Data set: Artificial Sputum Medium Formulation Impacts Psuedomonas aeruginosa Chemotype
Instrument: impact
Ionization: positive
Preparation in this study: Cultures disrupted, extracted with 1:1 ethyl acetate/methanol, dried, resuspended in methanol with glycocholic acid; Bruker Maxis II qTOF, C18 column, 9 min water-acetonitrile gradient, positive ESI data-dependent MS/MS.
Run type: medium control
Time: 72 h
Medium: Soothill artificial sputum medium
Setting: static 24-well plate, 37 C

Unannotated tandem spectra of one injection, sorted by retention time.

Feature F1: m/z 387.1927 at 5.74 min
data <- data.frame(mzs = c(175.0152, 331.1317, 184.0721, 275.0683, 332.1334, 227.0464, 231.0786, 176.0182, 124.9999, 83.0500, 147.1155, 387.1930, 98.9839, 185.0775, 104.1073, 276.0718, 86.0982, 368.3225, 267.1543, 330.1935, 92.0512, 186.0797, 157.8900, 246.0730, 118.0934, 74.0618, 146.9205, 232.8123),
  intensities = c(1.000, 0.724, 0.591, 0.165, 0.115, 0.108, 0.105, 0.073, 0.044, 0.043, 0.042, 0.041, 0.040, 0.034, 0.024, 0.022, 0.021, 0.019, 0.018, 0.017, 0.016, 0.016, 0.014, 0.013, 0.013, 0.013, 0.013, 0.012))

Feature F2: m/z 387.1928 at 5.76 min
data <- data.frame(mzs = c(184.0724, 175.0147, 331.1300, 185.0780, 125.0003, 231.0770, 275.0676, 101.0593, 176.0169, 86.0965, 98.9842, 83.0486, 332.1367, 387.1906, 227.0475, 142.0880, 86.0610, 147.1157, 228.0496, 104.1081, 205.0188, 201.1266, 186.0765, 276.0693, 257.1597, 222.9728, 119.0873, 331.1912),
  intensities = c(1.000, 0.516, 0.373, 0.140, 0.093, 0.091, 0.091, 0.053, 0.049, 0.045, 0.036, 0.035, 0.034, 0.032, 0.030, 0.027, 0.027, 0.025, 0.022, 0.021, 0.019, 0.017, 0.017, 0.016, 0.015, 0.015, 0.014, 0.014))

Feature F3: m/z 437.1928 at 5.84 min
data <- data.frame(mzs = c(437.1939, 184.0736, 220.0390, 119.0830, 303.1244, 86.1014, 198.9625, 295.1944, 135.0824, 157.0819, 171.0697, 161.0607, 140.0661, 163.1472, 185.0665, 129.0527, 129.0724, 278.1368, 295.1537, 310.1088, 196.0860, 216.1351, 231.1266, 376.6825, 286.1945, 309.2109, 379.1611, 179.1078),
  intensities = c(1.000, 0.186, 0.062, 0.041, 0.038, 0.033, 0.033, 0.030, 0.027, 0.026, 0.024, 0.023, 0.023, 0.023, 0.023, 0.021, 0.021, 0.021, 0.021, 0.021, 0.020, 0.020, 0.020, 0.020, 0.020, 0.020, 0.020, 0.019))

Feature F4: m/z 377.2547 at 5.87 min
data <- data.frame(mzs = c(184.0730, 124.9986, 336.1221, 256.9645, 136.0620, 185.0756, 86.0962, 166.0618, 186.2244, 150.0687, 128.0692, 157.0856, 140.0660, 227.0640, 133.0227, 285.1298, 269.1006, 124.0850, 132.0675, 240.1501, 122.0816, 74.0631, 206.1004, 226.0876, 154.1205, 163.0126, 274.9768, 68.0530),
  intensities = c(1.000, 0.153, 0.148, 0.083, 0.068, 0.055, 0.054, 0.047, 0.038, 0.034, 0.029, 0.028, 0.027, 0.027, 0.026, 0.026, 0.026, 0.026, 0.026, 0.026, 0.025, 0.025, 0.025, 0.025, 0.024, 0.024, 0.024, 0.023))

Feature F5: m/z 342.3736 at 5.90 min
data <- data.frame(mzs = c(342.3728, 186.2212, 184.0722, 155.1417, 156.1500, 340.3578, 187.1062, 184.2038, 202.2151, 114.1001, 69.0708, 187.2206, 185.0762, 83.0872, 296.3017, 97.1008, 155.0206, 113.0977, 105.1049, 240.2297, 95.0877, 170.0824, 87.1033, 214.9329, 223.0678, 203.2175, 197.0815, 209.1238),
  intensities = c(1.000, 0.154, 0.110, 0.091, 0.039, 0.025, 0.025, 0.021, 0.021, 0.020, 0.020, 0.016, 0.015, 0.015, 0.013, 0.013, 0.013, 0.012, 0.010, 0.010, 0.010, 0.009, 0.009, 0.009, 0.009, 0.009, 0.009, 0.008))

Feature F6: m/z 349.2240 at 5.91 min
data <- data.frame(mzs = c(184.0739, 186.0345, 124.0887, 279.0872, 159.0569, 123.0783, 185.0786, 86.0979, 204.0442, 96.0676, 264.2708, 153.0571, 106.0621, 205.0450, 164.0857, 278.0802, 131.0726, 122.0718, 305.1017, 132.0795, 187.0356, 105.0583, 241.1466, 177.0172, 309.2085, 124.9987, 196.0927, 198.0928),
  intensities = c(1.000, 0.330, 0.239, 0.140, 0.139, 0.122, 0.116, 0.112, 0.112, 0.087, 0.086, 0.082, 0.074, 0.074, 0.067, 0.059, 0.057, 0.055, 0.055, 0.054, 0.052, 0.050, 0.050, 0.046, 0.044, 0.039, 0.039, 0.039))

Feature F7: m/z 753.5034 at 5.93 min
data <- data.frame(mzs = c(184.0726, 753.5022, 694.4278, 185.0758, 695.4357, 570.4409, 86.0969, 571.4397, 104.0721, 186.0795),
  intensities = c(1.000, 0.339, 0.094, 0.051, 0.040, 0.030, 0.016, 0.014, 0.012, 0.011))

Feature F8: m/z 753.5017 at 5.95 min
data <- data.frame(mzs = c(184.0728, 753.5037, 694.4300, 185.0769, 570.4374, 695.4355, 571.4421, 104.1064, 186.0785),
  intensities = c(1.000, 0.405, 0.079, 0.039, 0.036, 0.025, 0.013, 0.012, 0.012))

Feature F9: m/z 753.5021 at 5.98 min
data <- data.frame(mzs = c(184.0726, 753.5031, 694.4294, 185.0767, 695.4339, 570.4374, 86.0974, 186.0767, 104.0708, 104.1070, 571.4430),
  intensities = c(1.000, 0.400, 0.078, 0.044, 0.029, 0.023, 0.020, 0.011, 0.010, 0.010, 0.010))

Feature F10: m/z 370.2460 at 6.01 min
data <- data.frame(mzs = c(184.0731, 185.0777, 124.9990, 86.0980, 210.9719, 324.3646, 136.9310, 220.0751, 282.2820, 123.1206, 72.0811, 136.0621, 298.9111, 93.0569, 160.1213, 194.0215, 268.1708, 319.9888, 187.0826, 235.1699, 343.8015, 269.2657, 91.0587, 186.0741, 218.0999, 229.0991, 104.0700, 145.1017),
  intensities = c(1.000, 0.203, 0.117, 0.093, 0.055, 0.049, 0.044, 0.043, 0.043, 0.040, 0.039, 0.038, 0.035, 0.034, 0.034, 0.034, 0.034, 0.034, 0.033, 0.032, 0.032, 0.031, 0.030, 0.030, 0.030, 0.030, 0.029, 0.029))

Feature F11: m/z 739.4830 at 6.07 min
data <- data.frame(mzs = c(739.4826, 184.0730, 723.4616, 680.4155, 185.0807, 664.3896, 737.4858, 132.0677, 503.1865, 86.1000, 243.0298, 243.0793, 367.1340, 569.8320, 215.0366, 250.0280, 356.2183, 737.4222, 112.0512, 411.2627, 474.1900, 702.2887, 223.0986, 308.0523, 257.1827, 412.3297, 518.3121, 255.2625),
  intensities = c(1.000, 0.602, 0.042, 0.032, 0.031, 0.027, 0.021, 0.018, 0.017, 0.017, 0.017, 0.016, 0.016, 0.016, 0.016, 0.016, 0.016, 0.016, 0.016, 0.016, 0.016, 0.015, 0.015, 0.015, 0.014, 0.014, 0.014, 0.014))

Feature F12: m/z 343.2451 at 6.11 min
data <- data.frame(mzs = c(343.2458, 186.2215, 184.2078, 184.0745, 155.1473, 264.2655, 119.0876, 187.2251, 149.1364, 99.9894, 183.9352, 341.3571, 198.0771, 202.2138, 240.2337, 164.0798, 172.9772, 188.0921, 146.9604, 151.0787, 156.1438, 242.0151, 295.1912, 310.1111, 212.9661, 235.0444, 104.1082, 177.9214),
  intensities = c(1.000, 0.097, 0.044, 0.031, 0.030, 0.021, 0.020, 0.018, 0.017, 0.016, 0.015, 0.015, 0.015, 0.015, 0.015, 0.014, 0.014, 0.014, 0.014, 0.014, 0.013, 0.013, 0.013, 0.012, 0.012, 0.012, 0.012, 0.012))

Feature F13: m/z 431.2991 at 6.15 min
data <- data.frame(mzs = c(431.2972, 184.0736, 136.0603, 185.0750, 161.1339, 179.0025, 125.0027, 272.1278, 313.2717, 344.1893, 398.2906, 276.1631, 323.1193, 194.1202, 351.2338, 395.1284, 212.0710, 250.1177, 274.2176, 397.1056, 166.0598, 193.1233, 244.1259, 312.1271, 135.0423, 375.1348, 175.1144, 122.0589),
  intensities = c(1.000, 0.115, 0.029, 0.028, 0.025, 0.023, 0.020, 0.015, 0.015, 0.014, 0.014, 0.013, 0.013, 0.012, 0.012, 0.012, 0.012, 0.012, 0.012, 0.012, 0.012, 0.011, 0.011, 0.011, 0.011, 0.011, 0.011, 0.010))

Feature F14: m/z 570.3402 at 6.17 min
data <- data.frame(mzs = c(184.0728, 312.1211, 299.1129, 104.1077, 256.0952, 412.2067, 125.0001, 86.0962, 222.0892, 185.0761, 166.0626, 383.2118, 282.1107, 368.1841, 340.1501, 210.0885, 258.1096, 239.0956, 428.2044, 354.1680, 326.1379, 238.0840, 107.0851, 341.1600, 382.2025, 413.2133, 226.0817, 245.1366),
  intensities = c(1.000, 0.125, 0.119, 0.118, 0.094, 0.054, 0.053, 0.050, 0.048, 0.042, 0.032, 0.029, 0.029, 0.027, 0.023, 0.023, 0.022, 0.020, 0.019, 0.017, 0.015, 0.015, 0.014, 0.013, 0.012, 0.012, 0.012, 0.012))

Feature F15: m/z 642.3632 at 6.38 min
data <- data.frame(mzs = c(339.2892, 220.0377, 188.0908, 340.2935, 558.3165, 184.0727, 152.0721, 304.0819, 606.3417, 286.0696, 540.3055, 640.4126, 95.0857, 341.3008, 206.1021, 559.3270, 170.0815, 104.1070, 140.0702, 399.2387, 588.3320, 250.0427, 134.0616, 313.2737, 265.2518, 226.0119, 624.4535, 640.3539),
  intensities = c(1.000, 0.209, 0.180, 0.171, 0.147, 0.127, 0.058, 0.052, 0.046, 0.042, 0.036, 0.036, 0.035, 0.033, 0.033, 0.033, 0.030, 0.027, 0.026, 0.024, 0.024, 0.023, 0.023, 0.022, 0.022, 0.020, 0.019, 0.019))

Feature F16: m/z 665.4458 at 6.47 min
data <- data.frame(mzs = c(665.4451, 184.0739, 459.2507, 308.0523, 111.0470, 142.0328, 628.3179, 339.2975, 460.2519, 132.0632, 228.0829, 86.0953, 220.0370, 108.0433, 246.0936, 336.1222, 104.0769, 341.2124, 71.0860, 104.9904, 137.1305, 516.7939, 327.0737, 553.8319, 617.3417, 663.4057, 569.8285, 219.0980),
  intensities = c(1.000, 0.105, 0.028, 0.010, 0.008, 0.008, 0.008, 0.008, 0.008, 0.007, 0.007, 0.007, 0.007, 0.007, 0.007, 0.007, 0.006, 0.006, 0.006, 0.006, 0.006, 0.006, 0.006, 0.006, 0.006, 0.006, 0.006, 0.006))

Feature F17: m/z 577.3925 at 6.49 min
data <- data.frame(mzs = c(577.3921, 184.0722, 525.8928, 86.0966, 185.0759, 410.2018),
  intensities = c(1.000, 0.103, 0.008, 0.006, 0.006, 0.005))

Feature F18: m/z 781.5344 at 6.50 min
data <- data.frame(mzs = c(184.0730, 781.5352, 722.4611, 185.0760, 723.4609, 598.4695, 313.2729, 186.0780, 104.1097),
  intensities = c(1.000, 0.375, 0.082, 0.058, 0.030, 0.030, 0.017, 0.015, 0.012))

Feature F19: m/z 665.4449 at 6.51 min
data <- data.frame(mzs = c(665.4456, 184.0738, 291.0897, 313.2791, 365.3049, 459.2510, 228.0829, 273.9803, 457.1972, 441.2419, 453.9083, 360.1008, 497.3511, 275.1988, 157.0049, 454.7701, 293.0152, 143.0724, 276.1920, 147.1171, 246.1668, 117.0656, 195.0032, 337.1263, 367.3122, 445.2990, 538.8079, 140.0697),
  intensities = c(1.000, 0.205, 0.045, 0.027, 0.017, 0.015, 0.014, 0.014, 0.013, 0.012, 0.012, 0.012, 0.012, 0.011, 0.011, 0.011, 0.011, 0.010, 0.010, 0.010, 0.010, 0.010, 0.010, 0.010, 0.010, 0.010, 0.010, 0.009))

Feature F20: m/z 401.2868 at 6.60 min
data <- data.frame(mzs = c(401.2870, 184.0725, 160.1008, 119.9520, 302.1585, 296.2915, 112.0578, 283.2621, 86.0955, 125.0011, 221.0828, 271.1422, 212.0952, 164.0557, 188.0747, 144.0666, 166.0154, 178.0850, 240.0988, 141.0766, 342.3059, 136.0577, 188.1113, 212.0666, 239.9575, 293.1553, 319.9778, 370.3301),
  intensities = c(1.000, 0.119, 0.014, 0.013, 0.011, 0.011, 0.009, 0.009, 0.009, 0.008, 0.008, 0.008, 0.007, 0.007, 0.007, 0.007, 0.007, 0.007, 0.007, 0.007, 0.007, 0.006, 0.006, 0.006, 0.006, 0.006, 0.006, 0.006))

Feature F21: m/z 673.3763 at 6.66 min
data <- data.frame(mzs = c(673.3764, 315.1042, 381.2615, 527.3193, 503.2487, 184.0739, 528.3249, 211.1310, 382.2684, 333.1157, 504.2492, 316.1108, 357.1893, 380.1552, 169.0521, 339.1660, 506.2521, 334.1174, 671.4467, 505.2494, 367.2826, 345.2184, 147.0651, 361.1318, 392.2205, 375.1255, 363.2547, 376.2472),
  intensities = c(1.000, 0.243, 0.241, 0.154, 0.108, 0.096, 0.064, 0.055, 0.050, 0.027, 0.024, 0.021, 0.017, 0.012, 0.012, 0.011, 0.011, 0.011, 0.010, 0.010, 0.010, 0.009, 0.009, 0.009, 0.009, 0.009, 0.009, 0.009))

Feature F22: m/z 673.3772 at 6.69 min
data <- data.frame(mzs = c(673.3762, 381.2612, 315.1045, 184.0723, 527.3212, 503.2455, 528.3265, 316.1080, 348.2166, 382.2637, 211.1307, 333.1190, 504.2520, 169.0435, 529.3281, 185.0780, 135.1152, 368.2894, 357.1919, 505.2487, 485.2641, 500.3169, 381.9433, 671.4424, 133.0864, 159.1165, 383.2669, 438.2375),
  intensities = c(1.000, 0.293, 0.286, 0.187, 0.120, 0.117, 0.099, 0.065, 0.063, 0.058, 0.053, 0.048, 0.043, 0.030, 0.029, 0.027, 0.018, 0.017, 0.016, 0.015, 0.015, 0.014, 0.014, 0.013, 0.013, 0.013, 0.012, 0.012))

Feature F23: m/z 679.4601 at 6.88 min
data <- data.frame(mzs = c(679.4603, 184.0724, 185.0765, 632.3875, 336.1180, 124.9988, 459.2178, 496.3405, 421.2301, 520.2656),
  intensities = c(1.000, 0.252, 0.022, 0.012, 0.009, 0.009, 0.007, 0.006, 0.006, 0.005))

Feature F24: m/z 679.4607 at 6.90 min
data <- data.frame(mzs = c(679.4606, 184.0728, 185.0764, 336.1271, 632.3956, 209.0767, 71.0754, 631.3931, 477.2303, 124.9979, 98.9799, 113.1069, 520.2687, 186.0743, 295.1449, 399.2575, 146.9735, 294.0778, 301.9620, 381.1720, 459.2221, 197.0791, 365.1158, 542.3073, 441.9103, 245.1380, 245.0958, 376.1779),
  intensities = c(1.000, 0.428, 0.031, 0.013, 0.012, 0.009, 0.009, 0.008, 0.008, 0.008, 0.007, 0.007, 0.007, 0.006, 0.006, 0.006, 0.006, 0.006, 0.006, 0.006, 0.006, 0.006, 0.006, 0.006, 0.006, 0.006, 0.006, 0.006))

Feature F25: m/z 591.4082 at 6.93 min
data <- data.frame(mzs = c(591.4071, 184.0722, 589.4515),
  intensities = c(1.000, 0.126, 0.011))

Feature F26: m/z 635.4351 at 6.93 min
data <- data.frame(mzs = c(635.4338, 184.0726, 132.0663, 351.1847, 185.0778, 326.3760, 495.4116, 137.0490, 277.2185, 341.3097, 385.2152, 536.3259),
  intensities = c(1.000, 0.201, 0.008, 0.007, 0.007, 0.006, 0.006, 0.006, 0.005, 0.005, 0.005, 0.005))

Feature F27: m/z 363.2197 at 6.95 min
data <- data.frame(mzs = c(105.0006, 73.0290, 177.0224, 184.0734, 71.0864, 184.2064, 106.0036, 85.1031, 95.0864, 186.2241, 106.9994, 77.0057, 361.3370, 210.9671, 57.0734, 275.9970, 179.0204, 151.0110, 221.9841, 74.0336, 242.9734, 159.0125, 177.0465, 187.2226, 113.1312, 239.9957, 59.0661, 71.0156),
  intensities = c(1.000, 0.229, 0.169, 0.135, 0.130, 0.083, 0.041, 0.038, 0.036, 0.035, 0.034, 0.033, 0.033, 0.031, 0.030, 0.030, 0.026, 0.022, 0.022, 0.019, 0.018, 0.018, 0.018, 0.018, 0.017, 0.017, 0.017, 0.017))

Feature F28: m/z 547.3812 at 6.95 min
data <- data.frame(mzs = c(547.3810, 184.0728, 104.1069, 530.3615),
  intensities = c(1.000, 0.107, 0.027, 0.006))

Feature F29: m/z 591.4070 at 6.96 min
data <- data.frame(mzs = c(591.4083, 184.0728, 589.4520, 185.0766, 104.0695, 358.2369, 255.1241, 104.0938, 496.3342, 109.1010, 453.3224),
  intensities = c(1.000, 0.285, 0.031, 0.019, 0.012, 0.006, 0.006, 0.006, 0.006, 0.005, 0.005))

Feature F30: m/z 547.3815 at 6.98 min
data <- data.frame(mzs = c(547.3809, 184.0733, 104.1077, 185.0766, 530.3600, 166.0620, 86.0967, 124.9992, 105.1112, 396.7890),
  intensities = c(1.000, 0.204, 0.040, 0.018, 0.017, 0.014, 0.007, 0.006, 0.005, 0.005))
